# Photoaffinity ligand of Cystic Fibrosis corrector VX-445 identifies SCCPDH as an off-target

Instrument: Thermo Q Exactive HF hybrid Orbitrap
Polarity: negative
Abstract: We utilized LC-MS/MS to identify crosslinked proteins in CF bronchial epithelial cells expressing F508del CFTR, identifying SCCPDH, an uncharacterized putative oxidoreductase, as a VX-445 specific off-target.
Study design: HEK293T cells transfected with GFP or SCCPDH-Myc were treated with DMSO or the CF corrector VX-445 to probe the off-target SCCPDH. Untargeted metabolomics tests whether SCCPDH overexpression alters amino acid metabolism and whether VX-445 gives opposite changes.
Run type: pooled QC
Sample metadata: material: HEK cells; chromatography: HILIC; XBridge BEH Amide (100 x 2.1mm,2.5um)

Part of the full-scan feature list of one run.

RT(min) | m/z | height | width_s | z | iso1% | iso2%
2.63 | 481.030 | 3.0e4 | 3 | - | - | -
2.63 | 287.012 | 2.9e4 | 6 | - | - | -
2.63 | 187.048 | 1.1e5 | 2 | - | - | -
2.63 | 471.008 | 3.6e4 | 2 | - | - | -
2.63 | 353.004 | 3.3e4 | 28 | - | - | -
2.63 | 365.004 | 2.6e4 | 2 | - | - | -
2.63 | 256.985 | 2.4e4 | 20 | - | - | -
2.63 | 516.994 | 2.4e4 | 3 | - | - | -
2.63 | 248.999 | 2.3e4 | 16 | - | - | -
2.64 | 204.989 | 3.0e4 | 7 | - | - | -
2.64 | 466.997 | 2.9e4 | 16 | - | - | -
2.64 | 226.761 | 2.5e4 | 7 | - | - | -
2.64 | 229.009 | 2.3e4 | 17 | - | - | -
2.64 | 489.019 | 2.2e4 | 3 | - | - | -
2.64 | 259.001 | 8.1e4 | 24 | - | - | -
2.64 | 307.002 | 3.9e4 | 3 | - | - | -
2.64 | 431.016 | 3.8e4 | 4 | - | - | -
2.64 | 537.017 | 3.6e4 | 8 | - | - | -
2.64 | 189.040 | 3.6e4 | 4 | - | - | -
2.64 | 252.736 | 3.0e4 | 3 | - | - | -
2.64 | 479.016 | 2.3e4 | 4 | - | - | -
2.64 | 206.789 | 8.4e4 | 11 | - | - | -
2.64 | 286.996 | 4.2e4 | 7 | - | - | -
2.64 | 349.013 | 3.3e4 | 11 | - | - | -
2.64 | 305.003 | 3.2e4 | 18 | - | - | -
2.64 | 503.016 | 2.8e4 | 7 | - | - | -
2.64 | 507.009 | 2.7e4 | 2 | - | - | -
2.64 | 111.008 | 2.7e4 | 1 | - | - | -
2.64 | 561.019 | 2.5e4 | 2 | - | - | -
2.64 | 348.993 | 2.2e4 | 2 | - | - | -
2.64 | 557.025 | 2.2e4 | 11 | - | - | -
2.64 | 533.042 | 2.1e4 | 14 | - | - | -
2.65 | 455.014 | 4.9e4 | 17 | - | - | -
2.65 | 527.035 | 3.2e4 | 2 | - | - | -
2.65 | 386.990 | 3.0e4 | 2 | - | - | -
2.65 | 221.004 | 2.4e4 | 14 | - | - | -
2.65 | 512.999 | 2.1e4 | 3 | - | - | -
2.65 | 106.041 | 6.5e4 | 2 | - | - | -
2.65 | 190.928 | 5.1e4 | 6 | - | - | -
2.65 | 501.036 | 3.1e4 | 9 | - | - | -
2.65 | 395.014 | 2.9e4 | 3 | - | - | -
2.65 | 337.010 | 2.2e4 | 4 | - | - | -
2.65 | 171.007 | 2.2e4 | 4 | - | - | -
2.66 | 204.791 | 6.5e4 | 11 | - | - | -
2.66 | 298.996 | 3.4e4 | 6 | - | - | -
2.66 | 659.036 | 3.0e4 | 2 | - | - | -
2.66 | 235.000 | 2.9e4 | 10 | - | - | -
2.66 | 859.535 | 2.8e4 | 4 | - | - | -
2.66 | 499.003 | 2.7e4 | 8 | - | - | -
2.66 | 211.000 | 2.1e4 | 7 | - | - | -
2.66 | 78.919 | 9.7e4 | 9 | - | - | -
2.66 | 527.015 | 3.0e4 | 6 | - | - | -
2.66 | 248.741 | 2.4e4 | 7 | - | - | -
2.66 | 244.985 | 2.3e4 | 13 | - | - | -
2.66 | 219.005 | 2.2e4 | 2 | - | - | -
2.66 | 427.021 | 2.1e4 | 20 | - | - | -
2.67 | 174.012 | 6.3e4 | 4 | - | - | -
2.67 | 417.016 | 3.6e4 | 2 | - | - | -
2.67 | 239.760 | 2.5e4 | 4 | - | - | -
2.67 | 80.917 | 1.1e5 | 6 | - | - | -
2.67 | 250.739 | 3.9e4 | 9 | - | - | -
2.67 | 413.025 | 3.0e4 | 11 | - | - | -
2.67 | 233.004 | 2.9e4 | 22 | - | - | -
2.67 | 332.998 | 2.5e4 | 11 | - | - | -
2.67 | 252.994 | 2.1e4 | 18 | - | - | -
2.68 | 334.997 | 3.1e4 | 12 | - | - | -
2.68 | 233.808 | 2.1e4 | 11 | - | - | -
2.68 | 129.019 | 2.3e5 | 5 | - | - | -
2.68 | 224.763 | 1.1e5 | 9 | - | - | -
2.68 | 111.008 | 6.1e4 | 5 | - | - | -
2.68 | 419.033 | 3.5e4 | 7 | - | - | -
2.68 | 439.003 | 2.7e4 | 5 | - | - | -
2.68 | 517.031 | 2.4e4 | 7 | - | - | -
2.68 | 493.013 | 2.3e4 | 9 | - | - | -
2.68 | 222.765 | 1.3e5 | 9 | - | - | -
2.68 | 89.028 | 1.1e5 | 3 | - | - | -
2.68 | 220.767 | 5.8e4 | 9 | - | - | -
2.68 | 509.024 | 2.1e4 | 6 | - | - | -
2.68 | 231.810 | 2.1e4 | 9 | - | - | -
2.69 | 85.029 | 8.0e4 | 6 | - | - | -
2.69 | 337.029 | 3.7e4 | 7 | - | - | -
2.69 | 397.030 | 2.8e4 | 9 | - | - | -
2.69 | 182.987 | 2.5e4 | 2 | - | - | -
2.69 | 519.010 | 2.4e4 | 2 | - | - | -
2.69 | 641.026 | 2.3e4 | 1 | - | - | -
2.70 | 367.020 | 2.5e4 | 17 | - | - | -
2.70 | 326.989 | 2.3e4 | 10 | - | - | -
2.70 | 579.028 | 3.3e4 | 8 | - | - | -
2.70 | 212.997 | 2.2e4 | 5 | - | - | -
2.71 | 331.022 | 2.3e4 | 7 | - | - | -
2.71 | 255.006 | 2.7e4 | 4 | - | - | -
2.71 | 543.010 | 2.3e4 | 9 | - | - | -
2.71 | 861.552 | 1.0e5 | 12 | 1 | 50 | -
2.72 | 178.815 | 1.2e5 | 12 | - | - | -
2.72 | 577.032 | 2.3e4 | 14 | - | - | -
2.72 | 191.013 | 2.2e4 | 7 | - | - | -
2.72 | 833.520 | 3.2e4 | 13 | - | - | -
2.72 | 321.018 | 3.0e4 | 4 | - | - | -
2.72 | 271.001 | 2.9e4 | 12 | - | - | -
2.72 | 324.992 | 2.5e4 | 8 | - | - | -
2.72 | 266.990 | 2.3e4 | 19 | - | - | -
2.72 | 559.022 | 2.3e4 | 5 | - | - | -
2.72 | 272.997 | 2.2e4 | 17 | - | - | -
2.72 | 313.012 | 2.2e4 | 3 | - | - | -
2.73 | 180.812 | 3.7e4 | 10 | - | - | -
2.73 | 595.023 | 2.7e4 | 10 | - | - | -
2.73 | 463.003 | 2.2e4 | 38 | - | - | -
2.73 | 187.048 | 4.5e4 | 1 | - | - | -
2.73 | 339.008 | 4.3e4 | 30 | - | - | -
2.73 | 188.998 | 3.9e4 | 28 | - | - | -
2.73 | 214.993 | 3.2e4 | 20 | - | - | -
2.73 | 299.016 | 2.6e4 | 17 | - | - | -
2.73 | 195.810 | 2.3e4 | 13 | - | - | -
2.73 | 437.005 | 2.1e4 | 3 | - | - | -
2.74 | 176.817 | 1.0e5 | 12 | - | - | -
2.74 | 889.582 | 2.3e4 | 13 | - | - | -
2.74 | 208.786 | 4.1e4 | 11 | - | - | -
2.75 | 371.015 | 3.9e4 | 8 | - | - | -
2.75 | 353.024 | 2.4e4 | 12 | - | - | -
2.75 | 403.001 | 2.3e4 | 10 | - | - | -
2.75 | 513.019 | 2.8e4 | 2 | - | - | -
2.75 | 255.026 | 2.2e4 | 18 | - | - | -
2.75 | 605.027 | 2.2e4 | 3 | - | - | -
2.75 | 435.028 | 2.1e4 | 14 | - | - | -
2.75 | 379.002 | 2.1e4 | 12 | - | - | -
2.76 | 864.571 | 5.9e4 | 9 | - | - | -
2.76 | 187.048 | 3.2e4 | 3 | - | - | -
2.76 | 563.016 | 2.2e4 | 17 | - | - | -
2.76 | 475.022 | 2.2e4 | 12 | - | - | -
2.76 | 447.027 | 3.4e4 | 24 | - | - | -
2.76 | 495.009 | 2.5e4 | 13 | - | - | -
2.76 | 197.807 | 2.4e4 | 12 | - | - | -
2.76 | 445.032 | 2.4e4 | 15 | - | - | -
2.76 | 521.006 | 2.2e4 | 4 | - | - | -
2.77 | 274.996 | 3.0e4 | 20 | - | - | -
2.77 | 269.005 | 2.4e4 | 15 | - | - | -
2.77 | 485.005 | 2.1e4 | 16 | - | - | -
2.77 | 180.813 | 3.7e4 | 4 | - | - | -
2.77 | 421.012 | 2.4e4 | 18 | - | - | -
2.77 | 511.022 | 2.4e4 | 15 | - | - | -
2.77 | 399.026 | 2.4e4 | 6 | - | - | -
2.78 | 88.040 | 1.8e5 | 3 | - | - | -
2.78 | 807.505 | 2.5e4 | 10 | - | - | -
2.78 | 479.034 | 2.2e4 | 11 | - | - | -
2.78 | 242.064 | 4.0e4 | 5 | - | - | -
2.78 | 136.862 | 3.5e4 | 3 | - | - | -
2.78 | 381.019 | 2.8e4 | 18 | - | - | -
2.78 | 337.009 | 2.4e4 | 3 | - | - | -
2.78 | 316.986 | 2.2e4 | 14 | - | - | -
2.78 | 863.568 | 1.2e5 | 10 | - | - | -
2.78 | 835.537 | 1.1e5 | 10 | 1 | 48 | 22
2.79 | 223.008 | 2.2e4 | 11 | - | - | -
2.79 | 499.021 | 2.1e4 | 14 | - | - | -
2.79 | 828.564 | 2.5e4 | 6 | - | - | -
2.79 | 533.006 | 2.5e4 | 24 | - | - | -
2.79 | 262.995 | 2.3e4 | 10 | - | - | -
2.80 | 140.986 | 4.0e4 | 10 | - | - | -
2.80 | 281.005 | 2.2e4 | 6 | - | - | -
2.80 | 406.996 | 2.2e4 | 7 | - | - | -
2.80 | 255.006 | 2.2e4 | 18 | - | - | -
2.81 | 255.822 | 2.7e4 | 14 | - | - | -
2.81 | 267.010 | 2.7e4 | 18 | - | - | -
2.81 | 187.048 | 2.3e4 | 1 | - | - | -
2.81 | 235.003 | 2.3e4 | 17 | - | - | -
2.81 | 551.033 | 2.3e4 | 19 | - | - | -
2.81 | 468.993 | 2.1e4 | 8 | - | - | -
2.82 | 575.035 | 2.2e4 | 3 | - | - | -
2.82 | 317.007 | 3.4e4 | 12 | - | - | -
2.82 | 443.016 | 2.3e4 | 3 | - | - | -
2.83 | 162.839 | 2.2e5 | 2 | - | - | -
2.83 | 106.041 | 1.0e5 | 1 | - | - | -
2.83 | 186.922 | 2.9e4 | 20 | - | - | -
2.83 | 447.009 | 2.3e4 | 18 | - | - | -
2.84 | 304.987 | 2.5e4 | 25 | - | - | -
2.84 | 348.993 | 2.4e4 | 15 | - | - | -
2.84 | 191.073 | 2.1e4 | 6 | - | - | -
2.85 | 188.061 | 1.1e5 | 8 | - | - | -
2.86 | 115.020 | 8.6e4 | 15 | - | - | -
2.86 | 212.998 | 2.3e4 | 5 | - | - | -
2.86 | 395.014 | 2.2e4 | 14 | - | - | -
2.87 | 569.024 | 2.3e4 | 11 | - | - | -
2.88 | 535.022 | 2.2e4 | 14 | - | - | -
2.89 | 189.858 | 6.4e4 | 23 | - | - | -
2.90 | 390.995 | 2.5e4 | 20 | - | - | -
2.91 | 178.920 | 9.4e4 | 31 | - | - | -
2.91 | 158.846 | 2.3e4 | 19 | - | - | -
2.91 | 141.867 | 3.8e4 | 23 | - | - | -
2.91 | 143.864 | 2.6e4 | 20 | - | - | -
2.92 | 164.835 | 1.0e5 | 23 | - | - | -
2.92 | 187.860 | 9.3e4 | 22 | - | - | -
2.92 | 106.041 | 1.5e5 | 2 | - | - | -
2.93 | 208.984 | 2.4e4 | 50 | - | - | -
2.95 | 180.917 | 3.2e4 | 25 | - | - | -
2.96 | 134.046 | 1.6e5 | 12 | 1 | 7 | -
2.97 | 214.897 | 2.4e4 | 18 | - | - | -
2.98 | 155.045 | 3.2e4 | 6 | - | - | -
2.98 | 162.022 | 2.6e4 | 6 | - | - | -
2.99 | 189.033 | 1.5e5 | 5 | 1 | 8 | -
3.00 | 265.083 | 5.3e4 | 6 | - | - | -
3.01 | 106.041 | 1.1e5 | 1 | - | - | -
